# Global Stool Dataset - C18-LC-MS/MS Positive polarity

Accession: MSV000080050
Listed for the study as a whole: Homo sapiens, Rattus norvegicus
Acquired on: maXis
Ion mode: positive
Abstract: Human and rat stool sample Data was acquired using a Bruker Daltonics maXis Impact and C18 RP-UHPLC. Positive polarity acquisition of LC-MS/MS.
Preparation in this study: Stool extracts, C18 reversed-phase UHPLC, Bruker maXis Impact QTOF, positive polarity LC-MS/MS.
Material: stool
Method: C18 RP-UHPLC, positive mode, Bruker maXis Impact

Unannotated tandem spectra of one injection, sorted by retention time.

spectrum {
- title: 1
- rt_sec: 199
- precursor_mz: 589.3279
MZ | I
----- | -----
157.1348 | 100
217.0847 | 74
185.1303 | 73
288.1229 | 45
189.1252 | 37
159.0773 | 25
187.0728 | 22
189.0888 | 18
359.1609 | 17
216.1021 | 16
171.0776 | 15
401.2094 | 13
199.0731 | 13
183.1490 | 13
}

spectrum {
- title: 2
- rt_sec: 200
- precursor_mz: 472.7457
MZ | I
----- | -----
207.1150 | 100
129.1039 | 57
120.0822 | 48
181.0999 | 27
230.1515 | 25
110.0717 | 25
162.0934 | 22
136.0771 | 16
199.1105 | 16
182.0828 | 16
212.1429 | 15
185.1655 | 15
235.1089 | 14
144.0826 | 13
}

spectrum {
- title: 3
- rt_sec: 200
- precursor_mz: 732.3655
MZ | I
----- | -----
298.1429 | 100
169.0999 | 72
546.2629 | 54
445.2143 | 52
187.1090 | 50
528.2567 | 49
732.3694 | 45
417.2193 | 34
399.1949 | 24
299.1429 | 23
547.2656 | 23
288.1638 | 18
141.1023 | 18
270.1500 | 17
}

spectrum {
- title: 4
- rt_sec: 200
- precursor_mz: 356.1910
MZ | I
----- | -----
356.1888 | 100
205.0621 | 53
251.0705 | 41
285.1133 | 39
130.0695 | 36
214.1119 | 36
163.0891 | 33
200.1409 | 32
129.1018 | 31
280.1130 | 30
266.0941 | 29
213.0784 | 29
141.1030 | 29
156.0808 | 28
}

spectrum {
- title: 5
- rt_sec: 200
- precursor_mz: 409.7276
MZ | I
----- | -----
169.1355 | 100
147.1137 | 56
294.1851 | 52
120.0824 | 50
234.1246 | 49
187.1090 | 46
197.1308 | 46
169.0984 | 44
311.1743 | 42
129.1038 | 41
214.1217 | 34
312.1681 | 30
185.0944 | 27
130.0880 | 24
}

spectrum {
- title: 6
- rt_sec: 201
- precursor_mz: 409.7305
MZ | I
----- | -----
169.1354 | 100
147.1142 | 55
120.0831 | 51
311.1749 | 48
187.1102 | 45
169.0984 | 42
129.1038 | 42
130.0874 | 41
408.2304 | 41
234.1256 | 39
197.1311 | 37
294.1844 | 33
110.0726 | 30
185.0928 | 28
}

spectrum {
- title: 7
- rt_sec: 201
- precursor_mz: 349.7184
MZ | I
----- | -----
253.1692 | 100
270.1960 | 35
185.1052 | 19
211.1527 | 18
254.1718 | 15
215.1416 | 10
341.2701 | 10
299.2231 | 9
115.0884 | 9
112.0886 | 9
194.1211 | 6
169.1354 | 5
120.0820 | 5
271.1991 | 5
}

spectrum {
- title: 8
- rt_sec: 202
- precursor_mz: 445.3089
MZ | I
----- | -----
199.1834 | 100
227.1783 | 62
219.1366 | 29
185.1667 | 17
200.1862 | 12
186.1258 | 11
201.1243 | 9
228.1811 | 8
213.1622 | 8
120.0670 | 5
214.1214 | 3
}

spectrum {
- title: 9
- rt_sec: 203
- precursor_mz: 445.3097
MZ | I
----- | -----
199.1833 | 100
227.1785 | 56
219.1367 | 24
185.1673 | 18
200.1857 | 12
186.1261 | 11
201.1261 | 10
213.1625 | 9
228.1816 | 8
120.0677 | 4
169.0998 | 3
}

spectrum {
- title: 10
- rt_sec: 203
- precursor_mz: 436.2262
MZ | I
----- | -----
227.1171 | 100
120.0827 | 84
110.0734 | 78
249.1269 | 60
231.1157 | 46
169.0992 | 39
186.0934 | 33
141.1045 | 21
209.1052 | 20
270.1488 | 15
199.1103 | 13
397.2251 | 13
204.1042 | 12
237.1379 | 12
}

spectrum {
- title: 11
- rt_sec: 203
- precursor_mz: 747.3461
MZ | I
----- | -----
283.1442 | 100
212.1054 | 63
501.2747 | 58
396.2292 | 34
529.2166 | 30
642.3002 | 20
368.2341 | 19
502.2783 | 18
284.1454 | 16
184.1106 | 14
351.2069 | 13
511.2584 | 11
213.1092 | 11
530.2146 | 11
}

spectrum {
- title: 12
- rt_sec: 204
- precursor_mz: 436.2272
MZ | I
----- | -----
110.0736 | 100
120.0832 | 95
227.1172 | 90
249.1275 | 60
231.1165 | 43
169.0996 | 42
186.0944 | 32
209.1055 | 19
141.1042 | 19
204.1050 | 15
199.1106 | 13
326.1870 | 13
166.0629 | 12
270.1490 | 12
}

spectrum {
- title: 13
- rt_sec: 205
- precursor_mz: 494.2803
MZ | I
----- | -----
120.0823 | 100
129.1040 | 67
143.0829 | 55
244.1306 | 50
284.1280 | 48
255.1747 | 48
345.1861 | 47
209.1015 | 44
185.1330 | 44
266.1461 | 43
110.0725 | 43
136.0790 | 42
115.0873 | 40
181.1028 | 38
}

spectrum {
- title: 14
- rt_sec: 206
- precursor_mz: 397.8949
MZ | I
----- | -----
110.0732 | 100
209.1075 | 24
120.0823 | 20
131.0828 | 18
257.1425 | 17
266.1666 | 14
181.1095 | 13
183.1151 | 12
159.0791 | 10
201.1264 | 9
129.1042 | 9
328.1586 | 9
355.1779 | 9
225.1022 | 9
}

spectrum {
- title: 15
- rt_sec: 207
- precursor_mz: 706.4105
MZ | I
----- | -----
357.1823 | 100
187.1107 | 95
270.1486 | 65
456.2528 | 59
339.1714 | 52
159.1154 | 52
474.2660 | 26
233.1529 | 23
446.2649 | 22
438.2381 | 22
120.0830 | 21
256.1348 | 21
318.1684 | 20
171.0791 | 20
}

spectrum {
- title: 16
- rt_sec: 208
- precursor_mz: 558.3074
MZ | I
----- | -----
110.0733 | 100
223.1589 | 70
120.0829 | 47
251.1538 | 42
129.1040 | 38
230.0807 | 22
343.1679 | 22
480.2274 | 20
178.1364 | 19
348.1718 | 19
237.1264 | 18
558.3036 | 16
221.1322 | 14
224.1616 | 13
}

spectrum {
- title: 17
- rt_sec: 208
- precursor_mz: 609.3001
MZ | I
----- | -----
120.0830 | 100
260.0915 | 46
492.2554 | 35
407.1639 | 33
207.1149 | 25
235.1105 | 24
345.1814 | 20
286.1444 | 19
373.1780 | 19
143.1204 | 18
332.1289 | 18
258.1490 | 16
275.1786 | 14
520.2476 | 13
}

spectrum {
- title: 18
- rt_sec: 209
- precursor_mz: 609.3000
MZ | I
----- | -----
120.0830 | 100
260.0919 | 40
207.1164 | 28
492.2534 | 24
407.1640 | 23
327.1688 | 19
235.1107 | 18
345.1834 | 16
373.1784 | 15
286.1450 | 15
143.1195 | 14
275.1800 | 14
203.0696 | 13
188.1466 | 13
}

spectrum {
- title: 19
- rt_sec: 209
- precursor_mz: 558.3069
MZ | I
----- | -----
110.0735 | 100
223.1598 | 90
251.1550 | 63
129.1035 | 52
120.0828 | 46
221.1326 | 37
186.1321 | 37
343.1615 | 34
111.0766 | 28
201.1229 | 28
237.1291 | 27
366.1867 | 27
252.1586 | 25
178.1373 | 24
}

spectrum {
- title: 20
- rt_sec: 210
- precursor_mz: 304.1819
MZ | I
----- | -----
160.0789 | 100
180.1062 | 17
120.0831 | 16
132.0811 | 13
161.0830 | 11
168.1399 | 10
110.0736 | 10
112.0778 | 10
286.2078 | 10
138.0916 | 9
217.1387 | 9
250.1815 | 9
159.0634 | 8
167.0901 | 8
}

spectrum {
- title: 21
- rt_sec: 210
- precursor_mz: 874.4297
MZ | I
----- | -----
401.2107 | 100
284.1290 | 23
402.2129 | 22
874.4322 | 22
213.0907 | 20
456.2165 | 13
502.2585 | 12
757.3513 | 9
286.1436 | 9
474.2279 | 6
343.1307 | 6
553.2711 | 6
171.0793 | 6
383.1994 | 5
}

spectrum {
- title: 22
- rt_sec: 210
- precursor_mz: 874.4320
MZ | I
----- | -----
401.2112 | 100
402.2126 | 26
213.0907 | 23
284.1301 | 21
874.4297 | 18
456.2174 | 15
502.2593 | 13
286.1452 | 12
383.1985 | 8
474.2278 | 7
355.1676 | 7
343.1315 | 6
553.2734 | 6
185.0954 | 5
}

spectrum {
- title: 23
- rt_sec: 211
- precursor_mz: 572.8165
MZ | I
----- | -----
161.0941 | 100
129.1050 | 86
271.1454 | 80
563.2936 | 66
422.2469 | 65
330.6757 | 54
169.1358 | 51
294.1847 | 49
315.1722 | 47
186.1268 | 46
155.0830 | 44
545.2829 | 43
289.1542 | 43
195.1157 | 43
}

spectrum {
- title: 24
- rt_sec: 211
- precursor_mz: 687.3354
MZ | I
----- | -----
261.1500 | 100
337.2076 | 82
582.3351 | 65
110.0734 | 49
148.0620 | 47
102.0576 | 46
408.2473 | 41
421.7025 | 36
209.1033 | 35
563.2933 | 34
365.1994 | 33
161.0950 | 32
201.0889 | 32
440.2565 | 31
}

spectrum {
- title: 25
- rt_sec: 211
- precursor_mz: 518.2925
MZ | I
----- | -----
157.1352 | 100
185.1302 | 90
446.2653 | 71
173.1303 | 55
203.0688 | 52
175.0760 | 50
247.1361 | 45
201.1251 | 44
129.1024 | 34
157.0642 | 32
334.1700 | 32
110.0734 | 29
270.1457 | 27
158.1377 | 26
}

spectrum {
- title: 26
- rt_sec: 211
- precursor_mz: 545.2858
MZ | I
----- | -----
212.1062 | 100
283.1432 | 85
343.1486 | 76
414.2439 | 52
545.2864 | 47
186.0906 | 38
104.0540 | 36
414.1905 | 35
229.1069 | 32
201.1104 | 27
397.2142 | 26
184.1117 | 25
238.1222 | 25
129.1055 | 25
}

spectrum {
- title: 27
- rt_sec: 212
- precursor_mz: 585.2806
MZ | I
----- | -----
209.1074 | 100
212.1071 | 70
538.2380 | 65
192.0801 | 33
308.1774 | 28
110.0736 | 24
181.1122 | 20
219.1360 | 20
283.1455 | 19
539.2380 | 19
238.1233 | 16
166.0643 | 16
440.6939 | 14
210.1094 | 13
}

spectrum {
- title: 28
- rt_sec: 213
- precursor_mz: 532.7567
MZ | I
----- | -----
286.1808 | 100
169.0997 | 60
141.1042 | 36
221.1311 | 20
189.1268 | 20
120.0819 | 17
176.1099 | 14
257.1449 | 14
285.1383 | 14
110.0737 | 13
287.1858 | 12
268.1718 | 10
249.1269 | 8
212.1220 | 8
}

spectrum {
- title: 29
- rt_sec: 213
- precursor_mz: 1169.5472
MZ | I
----- | -----
1169.5494 | 100
669.2793 | 59
209.1091 | 39
670.2766 | 34
538.2383 | 26
501.2666 | 20
1064.4928 | 18
209.1370 | 17
308.1799 | 16
951.3829 | 16
1152.5316 | 15
502.2755 | 15
521.3178 | 15
284.1427 | 14
}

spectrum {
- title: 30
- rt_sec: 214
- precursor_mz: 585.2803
MZ | I
----- | -----
209.1076 | 100
212.1067 | 74
538.2383 | 50
110.0744 | 31
283.1454 | 29
308.1761 | 24
192.0810 | 23
219.1409 | 23
181.1109 | 22
157.1346 | 19
210.1093 | 16
213.1116 | 16
520.2183 | 14
423.2020 | 14
}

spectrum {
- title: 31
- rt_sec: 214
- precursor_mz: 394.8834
MZ | I
----- | -----
110.0734 | 100
209.1076 | 57
120.0835 | 46
181.1116 | 38
157.0637 | 36
192.0795 | 33
130.0885 | 29
223.1590 | 29
129.1046 | 27
147.1153 | 23
166.0636 | 22
143.1203 | 22
251.1550 | 19
280.1428 | 18
}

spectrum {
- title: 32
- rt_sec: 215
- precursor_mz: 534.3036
MZ | I
----- | -----
286.1813 | 100
169.1005 | 68
141.1049 | 41
110.0741 | 36
257.1439 | 31
120.0834 | 27
176.1102 | 22
221.1327 | 20
189.1267 | 20
285.1416 | 19
287.1833 | 11
258.1460 | 11
129.1042 | 9
200.1066 | 9
}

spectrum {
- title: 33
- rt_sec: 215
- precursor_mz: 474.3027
MZ | I
----- | -----
157.1366 | 100
131.0841 | 63
185.1316 | 61
159.0797 | 58
254.1544 | 58
203.1425 | 29
272.1659 | 26
132.1039 | 21
183.1165 | 15
290.1765 | 13
325.1944 | 11
297.1974 | 10
186.1351 | 10
158.1395 | 9
}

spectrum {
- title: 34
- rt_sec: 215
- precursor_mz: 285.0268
MZ | I
----- | -----
108.0469 | 100
156.0140 | 80
92.0518 | 17
130.0189 | 12
109.0507 | 7
157.0183 | 6
158.0098 | 5
132.0162 | 4
}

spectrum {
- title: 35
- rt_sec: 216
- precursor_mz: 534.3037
MZ | I
----- | -----
120.0827 | 100
286.1826 | 93
141.1049 | 77
169.1003 | 70
189.1261 | 63
110.0741 | 53
203.0712 | 41
176.1114 | 38
207.1171 | 36
258.1516 | 32
129.1049 | 30
285.1393 | 30
257.1421 | 29
132.1070 | 27
}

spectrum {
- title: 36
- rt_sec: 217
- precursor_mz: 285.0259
MZ | I
----- | -----
108.0468 | 100
156.0138 | 97
92.0514 | 20
130.0185 | 17
132.0158 | 7
157.0168 | 6
109.0500 | 5
158.0123 | 5
}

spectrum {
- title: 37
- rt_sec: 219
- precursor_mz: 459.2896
MZ | I
----- | -----
133.0878 | 100
110.0714 | 57
136.0777 | 53
129.1043 | 44
177.1160 | 34
201.1232 | 31
182.1161 | 30
160.0796 | 24
134.1032 | 23
213.1235 | 22
120.0830 | 22
180.1042 | 22
457.1638 | 22
153.0587 | 21
}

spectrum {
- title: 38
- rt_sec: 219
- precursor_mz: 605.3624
MZ | I
----- | -----
159.1157 | 100
187.1109 | 80
357.1839 | 65
171.0788 | 33
339.1736 | 33
231.1749 | 28
270.1493 | 28
456.2559 | 25
256.1339 | 25
201.1276 | 25
274.1434 | 23
358.1841 | 17
173.1308 | 16
375.1942 | 16
}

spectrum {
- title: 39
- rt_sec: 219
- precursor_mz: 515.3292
MZ | I
----- | -----
199.1831 | 100
227.1791 | 58
226.1208 | 48
156.0154 | 26
173.0952 | 25
172.0746 | 22
169.0999 | 22
232.1316 | 21
272.1282 | 21
110.0731 | 21
191.1036 | 20
272.1711 | 19
200.1869 | 18
215.1088 | 18
}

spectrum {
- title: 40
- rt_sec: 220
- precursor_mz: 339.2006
MZ | I
----- | -----
196.1019 | 100
197.0869 | 21
136.0794 | 19
164.0745 | 9
181.1011 | 8
126.0951 | 7
151.0803 | 7
182.0855 | 6
137.0826 | 4
163.0895 | 4
137.0640 | 4
194.1213 | 3
}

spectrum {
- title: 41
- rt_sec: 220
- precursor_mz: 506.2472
MZ | I
----- | -----
209.1455 | 100
467.2010 | 92
110.0751 | 86
237.1398 | 58
212.1080 | 55
238.1257 | 42
164.1210 | 26
468.2036 | 20
352.1699 | 20
132.1055 | 16
330.1380 | 16
334.1598 | 15
203.1423 | 13
104.0558 | 13
}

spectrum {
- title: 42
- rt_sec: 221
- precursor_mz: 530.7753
MZ | I
----- | -----
120.0846 | 100
110.0747 | 36
225.1037 | 18
235.1135 | 16
282.1268 | 16
195.0927 | 16
183.1173 | 16
263.1095 | 14
229.1247 | 12
217.1023 | 10
118.0895 | 10
228.1400 | 9
264.1148 | 9
121.0877 | 9
}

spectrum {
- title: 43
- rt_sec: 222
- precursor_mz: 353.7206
MZ | I
----- | -----
120.0840 | 100
129.1059 | 90
226.1251 | 44
209.0971 | 37
110.0748 | 32
244.1368 | 27
258.1665 | 24
233.1698 | 24
304.1717 | 23
223.1599 | 20
184.1142 | 15
295.1740 | 14
121.0862 | 13
166.0923 | 13
}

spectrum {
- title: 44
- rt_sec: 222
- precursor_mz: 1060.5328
MZ | I
----- | -----
1060.5339 | 100
598.3138 | 16
600.2959 | 14
572.2982 | 11
110.0740 | 9
943.4546 | 8
815.3875 | 8
744.3541 | 8
657.3165 | 7
798.4245 | 7
685.3486 | 4
195.0905 | 4
582.2817 | 4
197.1050 | 4
}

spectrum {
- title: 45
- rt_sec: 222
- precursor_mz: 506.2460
MZ | I
----- | -----
209.1460 | 100
467.2040 | 84
110.0745 | 75
237.1387 | 55
238.1249 | 29
212.1083 | 25
132.1055 | 25
334.1568 | 24
208.0760 | 23
120.0830 | 23
352.1711 | 21
164.1237 | 19
215.1455 | 18
468.2005 | 18
}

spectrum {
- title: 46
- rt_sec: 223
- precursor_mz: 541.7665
MZ | I
----- | -----
209.1089 | 100
538.2411 | 48
212.1083 | 36
192.0815 | 30
238.1245 | 26
308.1797 | 24
181.1125 | 23
110.0744 | 23
132.1050 | 17
539.2444 | 14
166.0652 | 14
203.1432 | 13
210.1109 | 12
467.2004 | 11
}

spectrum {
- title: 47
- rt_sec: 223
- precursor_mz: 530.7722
MZ | I
----- | -----
120.0839 | 100
110.0741 | 41
473.1556 | 31
225.1021 | 26
319.0889 | 26
195.0918 | 20
228.1389 | 20
229.1234 | 19
235.1135 | 19
282.1264 | 19
183.1172 | 18
263.1089 | 16
217.1018 | 11
275.0621 | 11
}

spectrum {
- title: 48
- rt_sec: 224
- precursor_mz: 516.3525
MZ | I
----- | -----
187.1485 | 100
185.1691 | 70
213.1647 | 65
215.1437 | 59
314.2165 | 34
296.2034 | 30
188.1501 | 19
203.1434 | 16
304.1944 | 15
186.1723 | 14
201.1274 | 13
214.1677 | 10
315.2198 | 9
169.1386 | 9
}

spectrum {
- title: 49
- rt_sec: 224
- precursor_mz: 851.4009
MZ | I
----- | -----
320.1321 | 100
231.1035 | 93
603.2909 | 62
851.4037 | 59
621.3032 | 48
405.2234 | 40
433.2150 | 39
332.1516 | 36
585.2783 | 32
321.1371 | 32
490.2043 | 31
473.1795 | 31
508.2129 | 29
120.0831 | 25
}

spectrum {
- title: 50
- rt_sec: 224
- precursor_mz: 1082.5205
MZ | I
----- | -----
1082.5194 | 100
669.2849 | 47
538.2402 | 26
209.1080 | 25
414.2441 | 22
308.1787 | 17
670.2852 | 17
641.2908 | 12
539.2412 | 11
423.2089 | 11
593.2852 | 9
951.4091 | 6
952.4274 | 5
192.0819 | 5
}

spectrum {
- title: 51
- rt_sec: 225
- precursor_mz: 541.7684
MZ | I
----- | -----
209.1091 | 100
538.2404 | 42
192.0816 | 30
212.1087 | 30
110.0747 | 26
181.1133 | 24
238.1243 | 23
308.1799 | 21
132.1054 | 18
166.0657 | 18
210.1115 | 12
203.1440 | 12
467.1999 | 11
539.2428 | 10
}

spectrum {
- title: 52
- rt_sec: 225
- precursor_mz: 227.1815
MZ | I
----- | -----
166.0906 | 100
181.0794 | 72
199.0927 | 53
154.0694 | 40
163.1197 | 33
167.0937 | 28
120.0831 | 25
138.0931 | 24
137.0715 | 21
94.0669 | 21
93.0740 | 17
200.0879 | 17
138.0621 | 16
96.0467 | 16
}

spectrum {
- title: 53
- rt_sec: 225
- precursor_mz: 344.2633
MZ | I
----- | -----
199.1856 | 100
231.1765 | 41
227.1812 | 14
185.1681 | 10
200.1884 | 9
173.1322 | 6
232.1794 | 5
267.0721 | 4
118.0894 | 4
}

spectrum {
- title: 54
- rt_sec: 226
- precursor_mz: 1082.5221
MZ | I
----- | -----
1082.5186 | 100
669.2822 | 56
209.1100 | 28
538.2411 | 26
308.1801 | 23
670.2892 | 16
414.2484 | 16
545.2972 | 15
641.2781 | 14
110.0732 | 12
423.2107 | 12
951.4146 | 10
627.2230 | 7
253.1202 | 7
}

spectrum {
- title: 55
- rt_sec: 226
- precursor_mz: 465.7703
MZ | I
----- | -----
159.0957 | 100
141.1062 | 89
186.1283 | 73
129.1059 | 66
214.1237 | 36
170.0643 | 35
272.1832 | 31
132.0844 | 25
267.1884 | 24
130.0683 | 21
285.2001 | 19
113.1109 | 15
187.0919 | 15
160.0988 | 14
}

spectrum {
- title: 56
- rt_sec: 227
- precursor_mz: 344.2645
MZ | I
----- | -----
199.1853 | 100
231.1757 | 39
227.1805 | 15
267.0731 | 14
200.1870 | 12
204.0678 | 11
118.0907 | 11
180.1085 | 9
120.0837 | 9
110.0711 | 8
144.0832 | 8
173.1334 | 8
239.0790 | 7
232.1786 | 7
}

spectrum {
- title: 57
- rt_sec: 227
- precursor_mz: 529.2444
MZ | I
----- | -----
120.0845 | 100
249.1303 | 41
166.0900 | 41
253.1250 | 24
277.1252 | 21
526.3075 | 20
235.1133 | 14
207.1182 | 14
110.0739 | 13
121.0861 | 11
527.3109 | 10
250.1343 | 8
186.0954 | 7
217.0976 | 6
}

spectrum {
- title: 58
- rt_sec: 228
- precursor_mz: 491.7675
MZ | I
----- | -----
187.1127 | 100
223.1611 | 51
251.1567 | 37
110.0743 | 30
169.1016 | 22
120.0844 | 20
298.1476 | 20
178.1379 | 16
141.1066 | 13
188.1151 | 9
224.1625 | 8
138.0694 | 6
252.1582 | 6
445.2195 | 5
}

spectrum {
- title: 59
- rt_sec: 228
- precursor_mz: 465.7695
MZ | I
----- | -----
129.1060 | 100
141.1057 | 97
159.0957 | 80
186.1281 | 56
272.1820 | 30
170.0652 | 28
132.0846 | 27
136.0796 | 27
214.1238 | 24
285.1978 | 21
355.1844 | 20
169.0991 | 19
372.2130 | 19
120.0844 | 18
}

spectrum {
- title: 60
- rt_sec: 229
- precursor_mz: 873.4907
MZ | I
----- | -----
357.1858 | 100
873.4898 | 97
286.1471 | 94
470.2722 | 72
756.4090 | 72
371.2022 | 65
287.1432 | 57
571.3237 | 52
258.1148 | 51
442.2771 | 47
553.3134 | 46
404.2240 | 41
216.1028 | 40
329.1895 | 38
}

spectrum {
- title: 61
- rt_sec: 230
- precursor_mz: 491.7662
MZ | I
----- | -----
187.1120 | 100
223.1597 | 57
251.1566 | 41
110.0742 | 41
120.0836 | 35
298.1470 | 26
178.1378 | 24
169.1003 | 24
141.1056 | 16
188.1140 | 12
249.1281 | 11
224.1634 | 10
231.1181 | 8
252.1589 | 7
}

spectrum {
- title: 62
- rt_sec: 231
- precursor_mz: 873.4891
MZ | I
----- | -----
357.1841 | 100
286.1463 | 99
873.4874 | 93
470.2723 | 65
756.4043 | 61
287.1428 | 48
258.1134 | 48
371.1999 | 47
553.3111 | 47
442.2765 | 37
404.2242 | 35
571.3226 | 34
216.1043 | 33
739.3782 | 33
}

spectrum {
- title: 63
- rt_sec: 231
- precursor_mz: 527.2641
MZ | I
----- | -----
237.1289 | 100
265.1243 | 30
120.0839 | 29
263.1447 | 26
116.0737 | 19
238.1310 | 14
136.0787 | 12
192.1060 | 7
266.1264 | 5
525.3017 | 5
193.1020 | 5
264.1477 | 4
187.1116 | 4
412.1932 | 4
}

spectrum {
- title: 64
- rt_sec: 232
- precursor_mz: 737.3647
MZ | I
----- | -----
120.0839 | 100
260.0924 | 44
276.1400 | 41
197.1340 | 37
737.3628 | 34
630.3057 | 30
648.3099 | 28
350.1421 | 26
320.1279 | 26
620.3188 | 26
345.1781 | 24
478.2126 | 24
143.1225 | 23
332.1296 | 21
}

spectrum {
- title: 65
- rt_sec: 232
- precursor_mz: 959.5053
MZ | I
----- | -----
582.3377 | 100
583.3420 | 39
959.5024 | 28
422.2501 | 25
294.1862 | 23
266.1883 | 12
493.2855 | 12
431.2033 | 12
584.3439 | 10
683.3835 | 10
325.1945 | 9
414.2360 | 9
671.3461 | 9
799.4196 | 8
}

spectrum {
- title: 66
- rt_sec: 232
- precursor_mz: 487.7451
MZ | I
----- | -----
120.0839 | 100
110.0741 | 34
209.1072 | 13
223.1596 | 11
384.1971 | 11
207.1175 | 10
251.1553 | 10
121.0863 | 8
162.0950 | 8
103.0568 | 8
260.0933 | 8
181.1124 | 6
203.0705 | 6
192.0802 | 3
}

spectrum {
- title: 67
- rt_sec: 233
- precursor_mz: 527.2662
MZ | I
----- | -----
237.1285 | 100
187.1113 | 73
209.1077 | 52
120.0835 | 35
263.1443 | 27
265.1237 | 26
322.1938 | 23
116.0729 | 21
136.0790 | 14
238.1312 | 13
298.1469 | 12
192.0800 | 10
188.1138 | 8
181.1112 | 8
}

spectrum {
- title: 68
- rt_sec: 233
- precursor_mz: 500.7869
MZ | I
----- | -----
201.1279 | 100
183.1158 | 80
244.0974 | 37
345.2336 | 37
211.1127 | 23
197.1074 | 20
138.0963 | 20
268.1353 | 20
102.0574 | 18
110.0730 | 18
315.1370 | 17
156.1069 | 16
232.1454 | 16
185.1314 | 15
}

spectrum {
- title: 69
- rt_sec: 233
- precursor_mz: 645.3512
MZ | I
----- | -----
223.1595 | 100
251.1551 | 65
110.0738 | 62
642.4456 | 62
178.1373 | 46
227.1180 | 36
643.4457 | 33
169.0999 | 19
494.2882 | 18
298.1450 | 16
209.1078 | 16
187.1106 | 14
120.0823 | 13
224.1629 | 12
}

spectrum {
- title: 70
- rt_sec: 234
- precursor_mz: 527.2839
MZ | I
----- | -----
187.1118 | 100
209.1077 | 76
322.1938 | 38
120.0832 | 21
192.0805 | 17
298.1455 | 15
181.1114 | 14
237.1281 | 13
169.0999 | 11
166.0642 | 10
188.1140 | 9
110.0740 | 9
210.1099 | 9
141.1054 | 8
}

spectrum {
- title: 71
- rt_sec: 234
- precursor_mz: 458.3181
MZ | I
----- | -----
110.0729 | 100
156.0798 | 65
458.3181 | 59
120.0825 | 52
180.1063 | 49
185.1328 | 43
229.1337 | 40
129.1052 | 38
228.1384 | 37
209.1063 | 36
251.1504 | 35
183.1151 | 34
182.0848 | 33
136.0795 | 33
}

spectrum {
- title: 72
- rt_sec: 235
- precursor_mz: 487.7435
MZ | I
----- | -----
120.0829 | 100
110.0738 | 48
251.1542 | 29
166.0638 | 21
223.1600 | 17
234.1264 | 13
207.1164 | 13
465.2550 | 13
384.1953 | 12
157.1366 | 11
103.0557 | 11
209.1074 | 11
260.0923 | 11
121.0854 | 10
}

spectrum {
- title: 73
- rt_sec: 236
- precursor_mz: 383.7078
MZ | I
----- | -----
157.1362 | 100
269.1294 | 97
251.1188 | 66
286.1570 | 43
243.1326 | 40
112.0895 | 36
120.0835 | 31
104.0557 | 29
115.0885 | 26
304.1681 | 25
297.1328 | 24
289.1394 | 23
129.0690 | 22
181.0999 | 19
}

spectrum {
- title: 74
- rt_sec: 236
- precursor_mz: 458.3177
MZ | I
----- | -----
110.0734 | 100
129.1027 | 99
120.0820 | 96
182.1172 | 65
169.0993 | 60
185.1328 | 60
227.1153 | 56
136.0823 | 53
178.1355 | 52
156.0800 | 50
189.0945 | 50
269.1398 | 48
188.0715 | 48
187.1095 | 47
}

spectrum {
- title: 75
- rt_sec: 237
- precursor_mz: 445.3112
MZ | I
----- | -----
185.1681 | 100
233.1534 | 91
213.1631 | 35
314.2132 | 20
215.1428 | 18
201.1258 | 18
132.1049 | 18
186.1722 | 15
187.1471 | 14
243.1404 | 11
173.1316 | 11
315.2183 | 9
234.1592 | 8
120.0834 | 8
}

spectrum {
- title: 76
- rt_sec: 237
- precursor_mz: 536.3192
MZ | I
----- | -----
233.1695 | 100
120.0835 | 70
261.1651 | 64
205.1220 | 35
159.0789 | 20
234.1725 | 16
207.1172 | 13
332.2031 | 12
262.1682 | 11
276.1600 | 10
258.1487 | 9
131.0837 | 8
118.0887 | 6
187.1104 | 6
}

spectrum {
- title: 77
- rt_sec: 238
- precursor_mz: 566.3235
MZ | I
----- | -----
566.3239 | 100
243.1318 | 44
453.2379 | 31
120.0832 | 23
187.1113 | 22
133.0881 | 21
549.2955 | 20
157.1103 | 18
436.2108 | 17
271.1263 | 15
112.0888 | 13
280.1463 | 11
153.1037 | 11
201.1097 | 10
}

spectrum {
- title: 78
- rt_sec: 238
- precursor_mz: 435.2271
MZ | I
----- | -----
187.0758 | 100
286.1457 | 95
173.1306 | 75
143.1206 | 70
110.0747 | 62
201.1237 | 51
129.1041 | 48
180.1079 | 48
407.2323 | 45
171.1153 | 42
357.1869 | 41
243.1350 | 40
120.0820 | 36
157.1332 | 32
}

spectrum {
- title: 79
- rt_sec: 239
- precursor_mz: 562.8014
MZ | I
----- | -----
187.1105 | 100
280.1445 | 77
110.0733 | 27
393.2296 | 22
120.0827 | 17
262.1341 | 14
281.1476 | 13
188.1129 | 10
298.1439 | 10
365.2351 | 7
223.1571 | 7
251.1536 | 6
169.0995 | 6
394.2314 | 5
}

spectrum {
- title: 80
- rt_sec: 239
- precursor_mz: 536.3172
MZ | I
----- | -----
233.1681 | 100
120.0827 | 96
207.1156 | 78
261.1632 | 64
205.1199 | 29
234.1725 | 26
159.0785 | 20
235.1119 | 19
332.2013 | 18
262.1651 | 18
121.0859 | 16
208.1194 | 11
276.1596 | 11
162.0948 | 10
}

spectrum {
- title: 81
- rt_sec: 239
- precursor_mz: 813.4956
MZ | I
----- | -----
327.2079 | 100
813.4958 | 44
228.1373 | 43
398.2469 | 42
426.2770 | 42
682.4012 | 38
398.2804 | 37
199.1473 | 35
171.1508 | 33
299.1745 | 31
186.0899 | 31
413.2206 | 29
497.3148 | 28
328.2087 | 24
}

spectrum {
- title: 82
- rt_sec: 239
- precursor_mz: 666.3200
MZ | I
----- | -----
120.0827 | 100
189.1231 | 24
276.1375 | 21
203.0692 | 17
235.1131 | 16
207.1151 | 15
260.0928 | 14
187.1077 | 14
231.1177 | 13
407.1643 | 13
217.1114 | 12
121.0858 | 12
538.2535 | 11
129.1044 | 11
}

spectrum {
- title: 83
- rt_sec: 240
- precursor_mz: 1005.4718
MZ | I
----- | -----
532.2539 | 100
1005.4737 | 47
383.1989 | 47
284.1284 | 36
533.2547 | 25
456.2152 | 24
355.2020 | 23
838.4101 | 18
856.4172 | 17
633.3008 | 14
534.2521 | 13
474.2256 | 12
757.3444 | 12
326.1074 | 10
}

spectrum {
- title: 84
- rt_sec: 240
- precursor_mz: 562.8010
MZ | I
----- | -----
187.1102 | 100
280.1451 | 91
110.0734 | 38
393.2310 | 25
120.0825 | 20
262.1337 | 15
281.1465 | 13
188.1135 | 13
298.1434 | 10
365.2340 | 9
169.0998 | 9
251.1541 | 7
223.1586 | 6
141.1037 | 4
}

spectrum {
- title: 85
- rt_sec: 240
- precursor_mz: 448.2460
MZ | I
----- | -----
159.0935 | 100
245.0954 | 60
157.1360 | 37
120.0827 | 34
144.0829 | 31
110.0732 | 18
160.0969 | 17
246.0979 | 16
269.1284 | 13
262.1212 | 12
185.1315 | 11
170.0615 | 10
132.0825 | 10
235.1200 | 8
}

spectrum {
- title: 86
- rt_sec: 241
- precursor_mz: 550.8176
MZ | I
----- | -----
237.1375 | 100
110.0732 | 95
129.1040 | 94
120.0830 | 81
166.0617 | 79
244.1314 | 57
220.1113 | 47
209.1421 | 44
308.1757 | 41
209.1042 | 31
391.2072 | 31
173.1302 | 29
181.1105 | 28
138.0678 | 27
}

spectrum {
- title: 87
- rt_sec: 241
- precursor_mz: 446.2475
MZ | I
----- | -----
159.0937 | 100
245.0951 | 72
110.0732 | 51
120.0828 | 47
157.1360 | 42
144.0819 | 29
132.0819 | 18
160.0970 | 12
262.1226 | 12
235.1219 | 12
203.0799 | 12
130.0527 | 11
170.0630 | 11
246.0979 | 10
}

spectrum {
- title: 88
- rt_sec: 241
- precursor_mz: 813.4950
MZ | I
----- | -----
327.2057 | 100
813.4999 | 95
426.2770 | 91
299.2145 | 85
398.2726 | 83
682.3960 | 70
199.1444 | 65
484.2636 | 60
129.1057 | 48
257.1298 | 46
611.3610 | 46
413.2163 | 45
358.1603 | 43
399.2558 | 42
}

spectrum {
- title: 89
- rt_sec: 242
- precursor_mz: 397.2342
MZ | I
----- | -----
173.1314 | 100
129.1047 | 69
244.1326 | 30
226.1217 | 29
120.0831 | 25
209.0956 | 21
391.2033 | 18
233.1682 | 13
373.1928 | 12
174.1338 | 10
184.1113 | 10
304.1698 | 10
201.1257 | 8
258.1636 | 8
}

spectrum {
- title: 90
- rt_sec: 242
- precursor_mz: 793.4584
MZ | I
----- | -----
244.1326 | 100
793.4592 | 97
129.1043 | 68
591.3230 | 67
226.1221 | 43
704.4090 | 42
444.2522 | 41
173.1308 | 28
201.1262 | 27
592.3261 | 26
573.3134 | 24
316.1547 | 21
705.4123 | 17
563.3274 | 16
}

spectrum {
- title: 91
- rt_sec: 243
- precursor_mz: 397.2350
MZ | I
----- | -----
173.1312 | 100
129.1049 | 75
120.0828 | 32
244.1331 | 29
226.1224 | 29
209.0953 | 22
391.2042 | 15
373.1932 | 13
233.1680 | 12
258.1638 | 10
304.1703 | 10
184.1106 | 9
128.1092 | 8
174.1337 | 8
}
